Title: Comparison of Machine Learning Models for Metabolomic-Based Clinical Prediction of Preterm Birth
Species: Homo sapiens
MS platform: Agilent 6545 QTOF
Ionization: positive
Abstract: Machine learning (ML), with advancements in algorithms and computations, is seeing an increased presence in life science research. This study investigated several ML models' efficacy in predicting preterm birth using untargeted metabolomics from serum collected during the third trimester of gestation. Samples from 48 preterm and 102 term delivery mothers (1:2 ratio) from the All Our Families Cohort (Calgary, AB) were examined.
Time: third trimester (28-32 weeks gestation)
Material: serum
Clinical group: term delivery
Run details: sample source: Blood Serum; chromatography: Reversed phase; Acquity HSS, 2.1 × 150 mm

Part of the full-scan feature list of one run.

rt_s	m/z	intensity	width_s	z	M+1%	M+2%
269	126.091	6.3e2	5	-	-	-
269	155.107	6.0e2	7	-	-	-
269	475.792	5.7e2	13	-	-	-
269	505.271	5.1e2	14	-	-	-
269	990.568	8.8e2	13	1	32	-
269	212.119	7.6e2	3	-	-	-
269	927.528	5.0e2	15	-	-	-
269	671.381	4.8e2	45	-	-	-
269	217.106	4.4e2	3	-	-	-
269	848.487	1.1e3	27	-	-	-
269	433.280	5.5e2	6	-	-	-
269	204.100	5.0e2	3	-	-	-
270	407.224	9.5e2	4	-	-	-
270	412.220	4.4e2	4	-	-	-
270	615.847	4.2e2	15	-	-	-
270	874.503	2.5e3	15	1	51	-
270	341.216	1.0e3	3	-	-	-
270	240.180	8.2e2	3	-	-	-
270	483.287	6.8e2	9	-	-	-
270	286.201	6.5e2	3	-	-	-
270	494.276	5.8e2	7	-	-	-
270	190.086	4.4e2	3	-	-	-
270	267.120	1.4e3	21	-	-	-
270	179.068	1.4e3	5	-	-	-
270	120.081	1.1e3	4	-	-	-
270	185.128	1.0e3	3	-	-	-
270	101.060	6.7e2	6	-	-	-
270	562.313	6.2e2	12	-	-	-
270	289.153	4.5e2	3	-	-	-
271	175.074	1.7e3	3	-	-	-
271	552.806	1.3e3	13	1	38	-
271	511.288	1.0e3	18	-	-	-
271	849.488	6.4e2	27	-	-	-
271	344.194	9.5e2	4	-	-	-
271	731.408	6.1e2	13	-	-	-
271	254.137	7.8e2	4	-	-	-
271	258.243	7.1e2	3	-	-	-
271	694.379	5.3e2	9	-	-	-
271	774.450	4.2e2	32	-	-	-
272	617.345	1.2e3	12	-	-	-
272	561.811	9.2e2	12	-	-	-
272	541.815	8.4e2	10	-	-	-
272	639.860	4.7e2	7	-	-	-
272	504.279	4.5e2	17	2	60	-
272	221.079	4.1e2	13	-	-	-
272	561.307	4.0e2	11	-	-	-
272	280.173	1.9e3	6	-	-	-
272	857.486	5.5e2	11	-	-	-
273	192.099	2.0e3	3	-	-	-
273	608.340	1.9e3	18	-	-	-
273	553.308	1.1e3	13	-	-	-
273	567.327	1.1e3	12	1	30	31
273	191.030	6.7e2	4	-	-	-
273	617.847	6.5e2	10	2	52	-
273	542.315	5.4e2	10	-	-	-
273	777.448	5.1e2	28	-	-	-
273	559.814	4.4e2	17	-	-	-
273	166.086	1.9e3	4	-	-	-
273	530.824	8.3e2	12	2	83	-
273	230.139	5.8e2	7	-	-	-
273	560.807	5.6e2	15	-	-	-
273	491.321	4.3e2	10	-	-	-
273	985.570	1.6e3	16	1	60	-
273	666.381	5.7e2	24	-	-	-
273	858.487	4.6e2	11	-	-	-
274	269.099	1.0e3	4	-	-	-
274	170.118	7.8e2	5	-	-	-
274	565.282	5.2e2	3	-	-	-
274	289.160	4.4e2	4	-	-	-
274	476.268	6.0e2	14	2	53	-
274	153.091	5.8e2	12	-	-	-
274	226.144	4.3e2	3	-	-	-
274	210.110	2.0e3	3	-	-	-
274	608.842	1.1e3	11	2	61	-
274	959.555	8.4e2	23	-	-	-
274	313.664	7.8e2	4	-	-	-
274	180.101	4.2e2	2	-	-	-
274	253.141	1.3e3	5	-	-	-
274	294.691	1.2e3	4	2	45	-
274	111.081	8.1e2	6	-	-	-
274	249.109	5.8e2	4	-	-	-
274	597.850	4.9e2	12	2	69	-
274	623.354	4.1e2	24	-	-	-
274	295.114	4.0e2	11	-	-	-
275	224.128	1.0e3	3	-	-	-
275	125.096	5.6e2	6	-	-	-
275	121.102	5.4e2	5	-	-	-
275	213.073	4.8e2	4	-	-	-
275	145.134	4.0e2	2	-	-	-
275	358.209	1.7e3	4	1	24	-
275	586.358	7.9e2	16	2	74	-
275	131.002	4.3e2	21	-	-	-
275	549.809	4.3e2	12	-	-	-
276	123.081	2.0e3	5	1	15	-
276	217.143	9.2e2	3	-	-	-
276	196.096	9.2e2	4	-	-	-
276	520.331	9.1e2	3	-	-	-
276	212.072	6.9e2	3	-	-	-
276	605.341	4.5e2	13	-	-	-
276	460.734	4.2e2	4	2	77	-
276	483.280	4.2e2	2	-	-	-
276	199.132	1.9e3	4	-	-	-
276	347.167	8.9e2	8	-	-	-
276	481.276	7.8e2	5	-	-	-
276	616.342	4.7e2	25	-	-	-
277	402.235	1.7e3	4	1	21	-
277	237.160	6.3e2	3	-	-	-
277	174.092	2.4e3	3	2	18	-
277	245.087	1.1e3	4	-	-	-
277	138.063	1.1e3	4	-	-	-
277	143.060	6.7e2	3	-	-	-
277	251.088	6.4e2	5	-	-	-
278	58.065	2.3e3	4	-	-	-
278	104.044	2.1e3	4	-	-	-
278	193.077	1.4e3	3	-	-	-
278	122.964	9.2e2	260	-	-	-
278	337.211	6.4e2	5	-	-	-
278	118.051	6.1e2	4	-	-	-
278	251.147	4.3e2	1	-	-	-
278	309.130	4.1e2	5	-	-	-
278	265.104	1.3e3	7	-	-	-
278	163.990	4.4e2	3	-	-	-
278	114.092	4.3e2	3	-	-	-
278	626.373	4.2e2	20	-	-	-
278	211.142	1.4e3	3	-	-	-
278	139.075	1.2e3	5	-	-	-
278	842.476	5.0e2	17	-	-	-
278	642.392	4.7e2	14	-	-	-
279	241.141	5.5e2	3	-	-	-
279	469.277	1.1e3	6	1	29	-
279	97.065	8.5e2	10	-	-	-
279	451.251	5.8e2	3	-	-	-
279	234.122	4.4e2	3	-	-	-
279	527.316	4.1e2	15	-	-	-
279	137.096	8.2e2	9	-	-	-
279	129.091	6.8e2	4	-	-	-
280	192.102	1.3e3	4	-	-	-
280	221.079	7.3e2	6	-	-	-
280	263.125	4.6e2	4	-	-	-
280	664.878	5.7e2	12	2	55	-
280	205.045	5.7e2	3	-	-	-
280	491.321	4.0e2	6	-	-	-
280	385.242	8.6e2	3	-	-	-
280	307.099	8.0e2	3	-	-	-
280	673.381	7.1e2	15	-	-	-
280	641.892	6.2e2	13	-	-	-
280	679.388	4.2e2	16	-	-	-
280	694.893	4.1e2	17	2	104	-
281	183.063	1.3e3	3	-	-	-
281	622.356	7.6e2	22	-	-	-
281	615.347	5.4e2	22	-	-	-
281	225.110	2.7e3	8	-	-	-
281	233.114	1.1e3	4	-	-	-
281	663.875	1.0e3	13	2	98	-
281	652.882	5.2e2	11	-	-	-
281	400.219	5.1e2	4	-	-	-
282	625.374	1.7e3	12	-	-	-
282	670.881	5.2e2	15	-	-	-
282	229.107	2.4e3	3	-	-	-
282	471.195	2.3e3	4	1	20	27
282	286.237	1.8e3	3	1	13	-
282	699.441	1.4e3	6	-	-	-
282	163.549	1.2e3	3	-	-	-
282	672.879	9.1e2	15	1	38	-
282	531.801	6.9e2	9	2	60	-
282	291.081	5.8e2	3	-	-	-
282	369.198	5.2e2	13	-	-	-
282	137.054	4.1e2	3	-	-	-
282	283.151	1.6e3	6	-	-	-
282	217.144	1.6e3	3	-	-	-
282	397.159	1.5e3	4	-	-	-
282	261.157	1.4e3	3	-	-	-
282	169.086	1.2e3	4	-	-	-
282	697.424	5.8e2	15	2	69	-
282	653.382	5.6e2	12	-	-	-
282	671.876	5.5e2	21	2	97	-
282	289.102	5.2e2	3	-	-	-
282	112.533	4.9e2	3	-	-	-
282	615.849	4.6e2	11	-	-	-
282	708.917	4.6e2	10	-	-	-
282	716.408	4.4e2	12	2	59	-
283	350.225	1.2e3	11	2	41	-
283	143.118	9.2e2	4	-	-	-
283	471.736	8.9e2	4	2	65	-
283	189.050	6.7e2	3	-	-	-
283	750.928	5.1e2	14	-	-	-
283	399.156	5.0e2	7	-	-	-
283	250.144	4.3e2	3	-	-	-
283	885.515	4.2e2	9	-	-	-
283	728.413	1.4e3	10	2	69	-
283	720.411	8.6e2	15	-	-	-
283	727.411	7.4e2	10	2	73	-
283	587.336	7.0e2	14	-	-	-
283	143.036	5.5e2	3	-	-	-
283	679.886	4.4e2	11	2	106	-
283	213.073	4.2e2	3	-	-	-
283	719.409	1.7e3	16	2	67	-
283	238.180	1.5e3	3	-	-	-
283	223.110	6.3e2	3	-	-	-
283	805.961	5.2e2	12	2	110	-
283	700.444	4.6e2	12	-	-	-
283	888.515	4.5e2	29	-	-	-
283	737.437	4.4e2	24	-	-	-
284	211.131	1.4e3	4	-	-	-
284	103.054	1.1e3	3	-	-	-
284	564.356	6.1e2	3	-	-	-
284	729.417	5.6e2	11	-	-	-
284	279.120	4.9e2	5	-	-	-
284	960.555	5.0e2	27	-	-	-
284	987.564	4.6e2	34	-	-	-
284	735.921	4.3e2	9	-	-	-
284	104.008	4.0e2	6	-	-	-
284	784.449	1.0e3	10	-	-	-
284	283.115	8.9e2	7	-	-	-
284	265.121	7.8e2	2	-	-	-
284	172.133	4.9e2	5	-	-	-
285	452.736	2.1e3	5	2	54	-
285	156.138	8.1e2	3	-	-	-
285	216.100	6.8e2	3	-	-	-
285	638.382	4.8e2	24	-	-	-
285	916.518	4.0e2	12	-	-	-
285	736.441	1.7e3	15	-	-	-
285	840.483	5.8e2	13	-	-	-
285	289.161	4.8e2	15	-	-	-
285	776.450	4.2e2	16	-	-	-
285	424.732	4.2e2	11	-	-	-
285	677.398	2.5e3	12	1	42	-
285	830.477	1.4e3	13	-	-	-
285	774.943	1.3e3	11	2	107	-
285	783.947	1.2e3	10	1	43	-
285	279.097	8.2e2	3	-	-	-
286	168.138	1.6e3	3	-	-	-
286	405.759	1.0e3	12	-	-	-
286	782.945	6.9e2	11	2	85	-
286	861.996	5.4e2	12	-	-	-
286	791.457	5.3e2	14	-	-	-
286	734.423	4.9e2	19	-	-	-
286	323.094	4.5e2	4	-	-	-
286	236.126	4.2e2	2	-	-	-
286	414.235	8.6e2	21	-	-	-
286	775.947	6.8e2	12	-	-	-
286	733.423	5.7e2	25	-	-	-
286	752.958	4.4e2	9	2	85	-
286	329.156	9.6e2	4	-	-	-
286	525.740	6.3e2	3	2	59	-
286	427.741	5.9e2	12	-	-	-
287	218.115	1.1e3	3	-	-	-
287	592.345	9.4e2	13	1	44	-
287	642.869	7.2e2	12	2	105	-
287	790.953	5.7e2	14	-	-	-
287	363.478	5.6e2	2	-	-	-
287	416.750	5.6e2	10	2	60	-
287	129.091	4.9e2	3	-	-	-
287	281.098	4.5e2	11	-	-	-
287	834.498	2.5e3	11	1	17	-
287	830.978	1.1e3	10	2	88	-
287	121.088	9.8e2	3	-	-	-
287	126.593	6.1e2	3	-	-	-
287	917.527	6.1e2	15	1	46	-
287	726.415	5.8e2	15	2	94	-
287	406.261	5.3e2	9	-	-	-
287	810.508	4.2e2	11	-	-	-
287	251.175	2.2e3	3	1	17	-
287	839.482	1.2e3	12	-	-	-
287	895.015	1.1e3	11	1	46	-
287	123.091	5.5e2	11	-	-	-
288	179.068	1.6e3	18	-	-	-
288	698.404	8.7e2	12	-	-	-
288	838.480	7.1e2	14	2	71	-
288	391.193	7.0e2	6	-	-	-
288	782.451	6.7e2	16	-	-	-
288	587.836	5.2e2	13	-	-	-
288	655.279	5.5e2	3	2	66	-
288	685.102	4.9e2	4	-	-	-
288	261.070	4.6e2	2	-	-	-
288	211.143	1.4e3	3	-	-	-
288	895.516	9.8e2	13	-	-	-
288	886.010	9.3e2	12	-	-	-
288	839.983	9.2e2	11	-	-	-
288	666.270	7.1e2	3	2	58	-
289	161.058	2.9e3	3	-	-	-
289	122.058	9.9e2	4	-	-	-
289	864.407	9.8e2	4	1	44	-
289	432.709	6.2e2	3	-	-	-
289	219.099	6.0e2	8	-	-	-
289	197.079	1.9e3	3	-	-	-
289	165.089	1.7e3	3	-	-	-
289	917.028	5.1e2	14	1	61	-
289	886.512	1.1e3	12	-	-	-
289	942.046	8.9e2	11	1	42	-
289	260.139	6.8e2	4	-	-	-
289	894.014	6.0e2	15	2	90	-
289	242.211	4.1e2	3	-	-	-
289	791.998	4.0e2	2	-	-	-
290	272.185	2.4e3	3	1	16	-
290	249.109	2.2e3	5	1	13	-
290	950.548	9.6e2	12	2	81	-
290	789.463	9.3e2	17	-	-	-
290	215.126	8.4e2	6	-	-	-
290	429.268	5.2e2	3	-	-	-
290	956.556	4.7e2	21	-	-	-
290	950.046	4.6e2	15	-	-	-
290	318.165	1.5e3	3	2	29	-
290	580.346	9.5e2	8	1	40	-
290	95.086	7.3e2	4	-	-	-
290	197.116	6.7e2	5	-	-	-
290	837.483	6.5e2	15	2	76	-
290	698.904	5.5e2	12	2	81	-
290	109.101	5.0e2	22	-	-	-
290	613.339	1.8e3	3	1	27	-
290	887.013	6.7e2	11	1	41	-
290	455.262	6.3e2	4	-	-	-
290	951.551	5.5e2	13	-	-	-
290	151.075	5.1e2	3	-	-	-
290	608.382	4.8e2	2	-	-	-
290	233.114	4.5e2	5	-	-	-
290	845.490	4.5e2	23	-	-	-
290	713.411	4.1e2	20	-	-	-
291	421.240	2.3e3	5	1	17	-
291	191.068	1.5e3	5	-	-	-
291	538.809	1.4e3	12	-	-	-
291	941.544	9.4e2	14	1	90	-
291	203.067	6.5e2	4	-	-	-
291	972.562	6.4e2	14	-	-	-
291	781.950	5.7e2	13	-	-	-
291	180.045	4.9e2	3	-	-	-
291	543.314	4.4e2	19	-	-	-
291	194.115	2.7e3	8	-	-	-
291	297.181	1.5e3	4	-	-	-
291	247.055	8.4e2	6	-	-	-
291	483.776	7.4e2	12	2	36	-
291	902.522	5.0e2	18	1	47	-
291	788.466	1.4e3	14	-	-	-
291	123.081	1.2e3	6	-	-	-
291	887.517	4.8e2	26	-	-	-
291	545.817	4.5e2	11	-	-	-
292	957.573	2.4e3	17	1	48	-
292	516.827	8.6e2	12	-	-	-
292	273.130	8.5e2	4	-	-	-
292	201.112	7.7e2	4	-	-	-
292	124.534	6.4e2	4	-	-	-
292	949.549	5.9e2	19	-	-	-
292	185.117	4.8e2	7	-	-	-
292	472.786	4.6e2	13	-	-	-
292	846.989	4.4e2	13	-	-	-
292	207.099	2.7e3	4	-	-	-
292	753.937	6.4e2	10	2	93	-
292	271.060	5.7e2	3	-	-	-
292	98.976	5.7e2	3	-	-	-
292	200.060	5.3e2	3	-	-	-
292	172.133	4.2e2	5	-	-	-
292	958.057	4.2e2	12	-	-	-
292	480.266	4.1e2	10	-	-	-
292	483.275	1.2e3	14	-	-	-
292	461.293	1.0e3	13	-	-	-
292	997.580	8.1e2	12	2	73	-
292	98.044	7.4e2	3	-	-	-
293	472.284	6.5e2	15	-	-	-
293	893.018	4.3e2	16	2	130	-
293	229.104	2.9e3	6	-	-	-
293	372.225	1.2e3	3	-	-	-
293	583.351	6.1e2	16	-	-	-
293	539.811	4.1e2	10	-	-	-
293	754.940	4.0e2	8	-	-	-
293	352.164	1.1e3	3	-	-	-
293	703.413	9.4e2	12	-	-	-
293	317.156	8.4e2	9	-	-	-
293	809.472	7.4e2	13	-	-	-
293	900.529	7.0e2	21	-	-	-
293	461.794	5.2e2	16	-	-	-
294	153.055	1.1e3	3	-	-	-
294	162.089	9.0e2	3	-	-	-
294	525.302	8.1e2	18	-	-	-
294	997.078	6.3e2	11	-	-	-
294	902.021	4.4e2	17	-	-	-
294	613.712	4.1e2	6	-	-	-
294	181.084	1.9e3	7	1	23	-
294	140.107	1.2e3	3	-	-	-
294	973.063	4.7e2	15	-	-	-
294	315.135	4.4e2	3	-	-	-
294	998.583	4.3e2	23	-	-	-
294	650.879	5.9e2	18	-	-	-
294	749.448	4.3e2	25	1	69	-
295	594.344	1.6e3	16	1	32	-
295	899.533	9.9e2	15	-	-	-
295	865.506	7.5e2	12	-	-	-
295	227.088	6.6e2	10	-	-	-
295	809.973	6.6e2	11	2	70	-
295	233.079	2.7e3	3	1	11	-
295	483.288	9.4e2	3	-	-	-
295	704.418	4.8e2	21	-	-	-
295	167.107	7.6e2	9	-	-	-
295	527.818	7.3e2	14	2	69	-
296	199.094	2.7e3	3	-	-	-
296	221.079	1.7e3	4	-	-	-
296	199.131	6.1e2	4	-	-	-
296	517.328	5.3e2	16	-	-	-
296	639.387	4.8e2	19	-	-	-
296	481.276	4.3e2	4	-	-	-
296	539.312	9.4e2	16	-	-	-
